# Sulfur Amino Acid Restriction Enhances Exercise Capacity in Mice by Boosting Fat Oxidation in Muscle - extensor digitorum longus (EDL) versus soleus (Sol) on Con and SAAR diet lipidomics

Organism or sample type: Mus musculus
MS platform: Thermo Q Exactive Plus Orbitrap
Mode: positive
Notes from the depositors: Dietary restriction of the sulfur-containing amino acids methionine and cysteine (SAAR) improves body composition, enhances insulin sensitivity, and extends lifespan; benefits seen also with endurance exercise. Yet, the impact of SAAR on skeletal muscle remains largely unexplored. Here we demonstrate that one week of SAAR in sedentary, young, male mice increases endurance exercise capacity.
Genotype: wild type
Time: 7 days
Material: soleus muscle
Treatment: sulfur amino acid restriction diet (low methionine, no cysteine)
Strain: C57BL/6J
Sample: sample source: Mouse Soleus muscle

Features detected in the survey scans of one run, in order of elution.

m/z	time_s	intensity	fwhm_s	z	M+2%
364.196	343	1.2e6	22	-	-
459.219	343	1.2e6	31	-	-
425.214	343	6.6e5	57	-	-
493.319	346	8.1e5	54	-	-
270.148	346	7.7e5	17	-	-
277.140	346	4.0e5	21	-	-
744.400	349	7.0e5	63	-	-
818.437	349	3.4e5	31	-	-
567.321	350	4.8e5	21	-	-
317.174	352	5.7e5	24	-	-
314.232	352	3.2e5	10	-	-
482.295	353	8.4e5	28	-	-
597.331	353	6.4e5	42	-	-
261.109	354	2.0e6	15	1	-
409.219	354	3.1e5	17	-	-
474.342	356	3.7e5	31	-	-
344.148	356	3.3e5	7	-	-
453.209	357	3.1e5	20	-	-
518.332	359	3.0e6	59	1	-
506.332	359	1.3e6	70	1	-
404.227	359	7.7e5	57	-	-
342.227	359	6.8e5	52	-	-
603.298	359	5.8e5	45	-	-
466.228	359	3.4e5	22	-	-
319.190	359	3.0e5	18	-	-
441.209	360	1.8e6	40	-	-
672.379	360	1.4e6	42	1	-
670.364	360	1.3e6	66	-	-
454.264	360	9.6e5	27	-	-
414.248	360	5.5e5	61	-	-
332.206	360	5.2e5	17	-	-
325.143	361	1.1e6	13	-	-
343.153	361	5.6e5	11	-	-
527.246	361	4.9e5	39	-	-
433.298	361	3.6e5	25	-	-
422.201	361	3.5e5	27	-	-
267.158	363	2.0e6	24	1	-
612.322	363	8.8e5	52	-	-
746.416	363	7.9e5	39	-	-
360.180	363	7.9e5	13	-	-
715.385	363	4.2e5	6	-	-
287.163	363	4.0e5	20	-	-
335.183	363	3.6e5	25	-	-
598.343	364	2.5e6	40	1	-
567.311	364	2.4e6	18	1	-
642.369	364	2.3e6	36	1	-
596.327	364	2.3e6	47	-	-
416.263	364	2.3e6	28	1	-
394.221	364	1.0e6	36	-	-
716.405	364	1.0e6	42	1	-
345.190	364	9.4e5	26	-	-
449.257	364	7.2e5	40	-	-
686.358	364	4.7e5	42	-	-
699.398	364	3.8e5	8	-	-
423.198	364	3.6e5	29	-	-
475.309	364	3.5e5	32	-	-
253.179	366	1.3e6	21	-	-
700.411	366	8.8e5	26	-	-
520.275	366	7.0e5	63	-	-
476.248	366	3.6e5	43	-	-
500.358	366	3.2e5	21	-	-
682.399	367	2.9e6	24	1	-
630.332	367	1.9e6	18	-	-
704.368	367	1.2e6	17	-	-
626.374	367	1.2e6	52	1	-
344.242	367	1.2e6	22	-	-
342.190	367	8.4e5	22	-	-
529.261	367	5.0e5	50	-	-
757.440	367	4.5e5	15	-	-
561.251	367	4.2e5	14	-	-
419.238	368	2.0e6	13	-	-
656.384	368	1.9e6	25	1	-
596.363	368	1.9e6	31	1	-
753.350	368	1.8e6	17	1	-
564.301	368	1.6e6	64	-	-
536.342	368	1.3e6	71	1	-
641.346	368	1.1e6	17	-	-
702.389	368	1.1e6	18	-	-
334.185	368	8.7e5	26	-	-
670.400	368	7.4e5	50	-	-
525.310	368	7.4e5	39	-	-
452.284	368	7.0e5	25	-	-
621.251	368	6.0e5	14	-	-
778.405	368	5.6e5	10	-	-
970.504	368	4.4e5	8	-	-
738.389	368	4.3e5	8	-	-
546.290	368	4.2e5	29	-	-
255.158	368	3.9e5	8	-	-
576.300	368	3.7e5	33	-	-
896.468	370	1.4e6	15	1	-
598.306	370	7.7e5	42	-	-
730.421	370	7.3e5	31	-	-
827.386	370	7.1e5	14	-	-
327.216	370	7.0e5	38	-	-
339.216	370	6.3e5	81	-	-
668.348	370	6.1e5	49	-	-
659.324	370	5.9e5	38	-	-
624.322	370	4.0e5	36	-	-
568.332	371	3.0e6	47	1	-
654.369	371	2.3e6	43	-	-
